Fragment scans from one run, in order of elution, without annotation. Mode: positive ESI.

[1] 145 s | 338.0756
112.0154:51 127.0157:69 136.0220:14 136.9986:16 151.0157:21 152.0204:17 163.0150:30 195.0424:40 212.0678:100 220.9943:19 227.0674:71 296.1511:84

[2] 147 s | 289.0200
83.0933:84 113.0087:4 126.9808:21 154.8849:3 162.9995:16 165.0588:13 166.0596:13 177.0457:100 178.0013:7 187.2028:2 189.2018:3 195.1343:9 206.9881:6 212.9959:2 225.2211:5 229.1464:8 252.9082:5 256.2968:4 257.1232:18 259.0231:10 261.0292:2 271.1993:10 289.0192:54

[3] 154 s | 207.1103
81.1065:11 106.0514:19 118.0675:14 119.1244:5 121.1398:17 124.9669:11 131.8345:25 141.1781:8 142.9859:33 145.0594:9 147.0712:32 147.9984:16 148.9270:6 149.8311:4 161.1071:36 164.0692:35 165.1548:100 166.1653:5 174.8576:5 179.1002:15 189.2255:39 189.9887:80

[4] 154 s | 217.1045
73.0873:2 98.9938:10 104.9571:4 113.1251:5 114.8947:27 126.9796:66 134.9858:29 137.9534:11 140.0816:10 141.1044:24 143.0979:3 152.0434:11 153.1006:35 154.0702:100 155.1335:9 158.0254:7 159.1592:4 170.0425:4 170.9534:21 173.0219:49 174.0127:13 175.9717:11 181.0626:66 184.0526:27 185.1301:64 198.9724:63

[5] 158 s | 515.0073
104.9921:34 186.9952:100 268.9984:50

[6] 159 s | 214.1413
83.0809:3 100.1230:14 126.0480:5 137.9748:8 138.9875:3 150.0884:34 151.0753:100 154.1408:4 156.9312:6 170.0941:4 172.1367:12 185.1285:6 195.1231:5 196.1253:38 197.1941:4

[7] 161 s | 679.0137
104.9920:13 186.9953:50 268.9197:2 268.9985:100 350.9178:4

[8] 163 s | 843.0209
432.8833:3 514.8765:27 596.8197:10 677.9691:9 678.9070:100 760.3425:7 760.9572:35

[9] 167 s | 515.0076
104.9921:33 186.9953:100 268.9985:47

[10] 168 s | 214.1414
101.0068:11 108.1115:33 126.0833:4 135.0706:9 136.9946:5 140.1254:19 150.0496:100 151.0400:62 154.1399:12 171.0298:5 196.2114:31

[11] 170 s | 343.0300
137.1096:9 149.1059:15 153.9836:9 163.9631:15 181.0649:8 195.0773:8 197.2133:49 198.0821:23 211.1404:20 213.1257:9 215.2738:11 224.1505:9 225.2329:19 239.1591:13 243.0494:9 253.2363:18 254.1566:12 255.1189:100 261.3120:55 268.1349:70 278.1273:18 282.2981:14 283.1103:15 285.1857:11 301.0171:49 307.2681:9 311.3183:41 325.3773:27

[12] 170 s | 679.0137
104.9921:11 128.9537:5 186.9953:48 268.9175:5 268.9985:100 350.9181:9

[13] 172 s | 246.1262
99.1226:9 102.0637:10 103.0804:11 112.0538:8 123.9945:3 143.1160:10 146.0722:32 152.0887:4 157.9820:6 160.1981:10 170.1375:25 172.1138:27 173.0354:22 185.9791:26 200.1176:29 202.1805:18 214.0981:72 218.1927:24 219.1095:3 228.1555:33 229.1943:100

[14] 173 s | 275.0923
125.0573:100 128.9535:12 143.0679:18 173.0243:26 275.0921:11

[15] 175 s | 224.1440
136.1060:3 137.1122:7 163.0945:12 163.1169:4 164.1007:32 164.1229:9 165.1071:11 205.1051:35 206.1113:100 207.1174:35

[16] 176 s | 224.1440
205.0509:35 206.0689:100 207.0521:34

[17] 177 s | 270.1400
103.0674:11 120.0837:12 174.0729:3 195.0837:2 207.0980:3 208.9845:10 210.1503:6 227.1229:100 238.1278:7 252.1226:11 253.1551:16

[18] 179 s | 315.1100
93.9149:8 142.9480:13 187.1112:27 195.0067:14 221.1269:8 233.1132:39 241.0969:21 251.2670:8 254.2114:79 255.1121:65 255.1582:29 256.1622:13 283.1071:100

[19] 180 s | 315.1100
153.0401:7 169.1587:6 171.1187:6 175.0400:6 175.9951:11 187.0207:27 211.0274:7 212.9850:6 216.0459:17 233.1227:17 240.2200:6 241.1380:7 245.2457:6 247.1393:8 251.2242:7 254.1979:73 255.1566:71 256.1255:14 257.1711:8 269.0894:30 271.2309:7 273.2599:6 279.1023:13 283.0955:100 287.2223:6 296.3185:9 297.1865:74 298.2658:20

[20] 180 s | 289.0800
112.8756:55 130.9523:4 146.9947:28 158.9984:100 166.0660:2 176.9726:20 271.0779:6

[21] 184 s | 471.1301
123.0634:8 209.0737:10 227.0007:19 235.0301:8 253.0408:9 297.2905:13 309.1965:8 318.3633:8 325.1220:13 334.9696:8 341.1693:12 345.0622:26 383.2048:12 386.0165:15 397.0417:16 408.8315:8 411.2674:15 413.1906:20 425.3411:7 428.2394:22 429.1969:11 435.1976:9 439.2039:11 452.2696:20 453.2410:100 454.2593:38 459.3253:7 462.2951:10

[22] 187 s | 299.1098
95.1049:6 139.0952:4 145.0635:6 155.1130:5 163.0399:6 166.0211:4 185.1143:4 193.1684:4 199.2268:13 211.1225:23 213.1846:6 215.1346:5 217.1838:6 225.2335:13 235.1605:10 237.2687:7 238.2511:5 239.0603:17 241.1662:14 253.2386:14 255.1821:5 256.2792:13 257.1475:7 263.1476:25 267.2128:40 271.0996:25 281.1528:100 282.2341:19

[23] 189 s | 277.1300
123.1422:6 125.0132:4 139.0507:4 148.9786:4 156.9992:16 163.1346:4 165.1190:3 172.1125:4 177.0201:4 183.0672:3 189.2224:3 193.1534:4 201.9942:8 203.0959:100 209.2250:4 217.0896:20 218.2215:9 219.2161:30 220.9696:8 231.0525:17 233.1088:8 234.1452:14 235.1456:10 241.1817:11 245.0029:17 249.2489:15 259.2036:49 260.2743:5

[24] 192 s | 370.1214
149.9324:2 156.0236:8 202.0883:3 284.8573:2 294.0174:12 306.8707:2 312.1964:3 322.1027:100 323.0764:4 335.1771:2 338.0302:37 352.1962:7 353.1583:3

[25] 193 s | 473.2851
102.0498:6 124.9387:2 184.0865:6 197.1245:3 202.0400:2 302.1597:10 326.2893:3 333.1407:17 334.1309:2 372.3395:2 373.1817:100 374.1499:10 399.2020:2 413.4599:3 415.1949:3 417.1920:8 426.3482:17 427.1834:2 430.1873:2 431.7663:4 437.1931:2 455.1610:8 456.1879:5

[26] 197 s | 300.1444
95.0041:4 137.1136:7 141.1361:7 164.9622:5 168.0959:13 171.1157:11 172.0786:20 197.1541:3 205.0610:3 209.2255:4 240.1751:13 241.1310:4 242.0670:12 243.2958:5 244.1178:4 246.7449:5 253.1738:3 254.2597:8 257.2856:13 258.1892:7 259.1941:8 264.0501:6 265.0959:6 267.2416:4 268.1674:13 280.1140:3 282.2319:64 283.1582:100

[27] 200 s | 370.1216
149.9319:3 155.9008:6 156.9856:3 202.0547:2 238.9952:2 289.1258:3 294.1259:14 322.0519:100 323.0811:4 338.0099:34 339.0496:3 352.0274:5 353.0881:3

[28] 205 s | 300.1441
86.0597:100 115.0080:3 123.1052:29 126.9676:2 164.8555:2 168.1306:11 237.0696:2 242.0882:2 255.2809:3 255.9320:3 264.2402:3 268.1131:11 272.2699:3 282.1397:19 283.0842:18

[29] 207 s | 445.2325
185.0686:6 245.0103:14 271.1941:33 274.2065:7 279.2006:9 281.1870:7 295.3090:19 296.2340:14 303.2924:7 304.2486:6 335.0597:13 341.1845:8 343.0401:7 346.9603:19 349.1786:6 355.3678:7 360.0640:9 384.9726:13 386.2083:8 387.2346:8 389.0602:16 399.2770:14 401.0958:8 409.1872:8 413.2083:18 427.2524:71 428.1161:60 429.1205:100

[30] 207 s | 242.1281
168.0577:100 186.0684:47 242.1297:29

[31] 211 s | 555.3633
166.1357:4 216.1069:22 298.1948:65 341.2210:22 416.1730:3 423.3125:100

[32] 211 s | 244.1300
102.0911:3 170.0545:100 188.0650:39 244.1283:27

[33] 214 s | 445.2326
136.0823:25 202.9534:26 253.1945:48 271.2061:100 284.8688:49 364.8374:24 388.2226:24 401.1300:25 428.1398:37 437.8543:28 438.3560:25

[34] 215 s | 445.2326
193.1840:12 241.1386:9 271.2106:100 281.2726:6 284.7171:12 285.3262:6 325.2304:7 333.1062:7 341.1581:7 343.1780:9 347.2472:12 357.3209:9 360.7394:8 371.3239:7 381.9598:8 387.2147:15 399.3172:21 401.2617:17 403.2184:8 409.2152:12 413.3500:18 414.4961:8 417.0851:6 427.2736:52 428.3289:33 429.1037:56 431.1198:9 436.8444:26

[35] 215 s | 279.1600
146.0631:7 149.0233:100 201.0458:6 260.8617:5

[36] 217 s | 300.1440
86.0441:4 114.0723:2 117.1243:2 133.8591:3 155.1304:3 157.0259:3 159.0848:3 168.1676:2 181.1510:2 191.7876:3 193.8095:3 207.1644:6 210.0206:5 211.0620:2 223.0712:2 237.1643:3 240.2153:8 244.1082:2 254.1725:2 255.2828:3 256.2959:2 257.1279:2 258.2291:4 259.0736:3 268.3125:8 282.3117:24 283.2487:29 300.1423:100

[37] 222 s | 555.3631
140.0475:6 166.1575:6 216.0635:28 284.8969:8 298.1757:77 341.1571:36 386.8813:6 416.1382:6 423.3273:100 425.2773:6 435.1224:8 441.1556:7 456.9515:17 465.3772:4 471.0587:4 481.2658:5 492.9995:4 495.0091:12 495.9539:6 497.2495:9 499.2264:7 511.9539:4 514.2384:8 523.2912:5 537.4022:37 538.3080:7 543.3753:5 546.7354:16

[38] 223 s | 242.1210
98.0294:2 109.0408:3 130.1137:3 140.0950:5 149.9329:9 153.9906:5 157.1625:3 163.0282:2 168.0444:40 181.9747:9 183.0981:7 183.9552:10 185.0349:3 185.9953:100 193.0945:7 195.0272:4 199.1661:9 200.1629:3 201.0487:5 207.2328:6 208.1583:4 209.1701:4 210.1104:12 212.1658:5 213.1169:3 224.1255:51 225.0119:54 234.0148:14

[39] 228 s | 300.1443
96.9985:6 127.8859:10 136.9981:7 140.1860:6 153.0874:6 168.0257:4 183.0260:9 191.1635:6 193.2095:4 200.0457:4 209.9960:20 212.0512:5 237.2645:5 239.0619:6 240.0735:45 241.8990:4 254.1595:14 257.1871:7 258.1174:13 259.0718:6 264.1853:6 265.0105:4 268.0782:12 272.3148:4 280.0087:16 281.0864:4 282.0736:100 283.0444:100

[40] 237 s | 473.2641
198.0551:12 209.1669:18 211.0453:19 251.1525:13 279.2318:15 297.0186:18 327.2695:22 337.0481:12 339.2511:44 347.0367:13 371.1773:17 381.3286:14 402.7737:18 409.3873:12 411.3378:13 412.2934:13 413.3711:55 414.0942:21 415.2390:69 418.9081:19 427.3681:14 429.2514:27 431.7341:32 432.7711:12 437.3016:26 455.3216:100 456.1734:20 464.9329:13

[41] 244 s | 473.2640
175.2117:19 198.9963:43 211.1586:27 219.1237:39 265.2565:100 274.1191:26 281.2930:22 285.1560:49 290.8660:49 324.2353:29 338.0247:27 352.1009:32 357.1891:27 364.1778:28 369.3864:37 371.2748:51 375.1665:23 384.1400:23 388.8400:24 413.7635:26 415.2099:68 417.3001:18 425.3279:29 437.4144:30 441.1793:89 454.8298:51 455.4724:24 456.2397:25

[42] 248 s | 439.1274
164.9678:2 179.0684:3 195.0043:46 283.0624:7 313.1040:100 313.7542:3 383.0658:30

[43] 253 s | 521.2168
122.9417:12 173.1664:17 184.1608:23 193.1817:9 275.2919:18 278.9414:19 280.1825:19 281.1916:12 305.3551:15 319.2680:12 401.2826:25 408.2033:34 413.8319:25 420.9291:71 423.3157:12 434.1836:19 451.4642:16 461.3163:37 463.1583:17 470.9237:12 477.2512:27 482.3191:11 485.4398:29 491.1764:23 502.8073:47 503.4657:79 504.4194:100 512.9340:20

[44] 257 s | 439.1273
165.0574:2 179.0313:3 195.0302:59 259.1308:2 283.1147:7 313.1287:100 313.8611:2 383.0530:32

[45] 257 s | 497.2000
127.0154:9 165.0313:7 166.0345:3 179.0472:7 181.0261:21 182.0293:8 183.0307:6 195.0418:64 196.0451:31 197.0463:24 209.0578:5 245.0938:4 246.0975:3 283.1090:7 284.1125:8 285.1148:5 313.1202:15 314.1236:24 315.1256:18 369.1826:16 370.1858:41 371.1884:49 384.0694:4 385.0704:4 439.1286:12 440.1318:66 441.1335:100 497.1969:83

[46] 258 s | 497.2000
195.0163:3 369.1887:3 370.1834:9 371.1963:7 439.1813:22 440.1409:100 441.0862:90

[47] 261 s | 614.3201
112.9527:5 127.0152:21 150.9512:6 188.0631:6 197.0569:12 227.0680:100 241.0609:13 245.0937:24 257.0939:6 366.7368:5 387.1756:6 401.2088:85 408.0952:7 527.2187:23

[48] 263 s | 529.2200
101.0596:6 127.0154:100 128.0185:12 129.0195:24 179.0468:11 180.0501:5 181.0515:3 189.0311:26 190.0343:12 191.0354:10 197.0572:14 198.0609:7 199.0619:6 227.0679:62 228.0713:40 229.0724:44 241.0625:19 242.0659:13 243.0674:13 245.0935:39 246.0968:34 247.0987:30 347.1507:2 401.2084:22 402.2118:15 403.2141:94

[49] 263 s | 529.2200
126.8747:6 196.9443:2 226.9842:33 228.0005:19 228.9861:18 373.1318:4 401.1407:24 402.1579:42 403.1355:100 472.0635:3 473.0789:7

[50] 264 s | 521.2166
165.0606:29 223.1217:8 253.1833:16 260.3175:54 261.1107:13 277.7129:14 294.2194:11 303.3084:8 314.9937:23 365.3256:9 384.8105:22 386.0719:20 391.8646:96 393.1033:27 400.9979:25 413.9339:61 420.8788:14 423.1299:19 427.3225:17 443.2809:15 444.1572:9 449.5351:12 459.5433:28 465.9485:10 482.0605:19 485.4648:20 503.4862:100 504.3343:61

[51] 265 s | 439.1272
164.9316:3 178.9474:2 194.9586:58 209.0047:3 283.0414:9 313.0668:100 382.9553:32

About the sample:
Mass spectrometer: LTQ Velos ETD
Study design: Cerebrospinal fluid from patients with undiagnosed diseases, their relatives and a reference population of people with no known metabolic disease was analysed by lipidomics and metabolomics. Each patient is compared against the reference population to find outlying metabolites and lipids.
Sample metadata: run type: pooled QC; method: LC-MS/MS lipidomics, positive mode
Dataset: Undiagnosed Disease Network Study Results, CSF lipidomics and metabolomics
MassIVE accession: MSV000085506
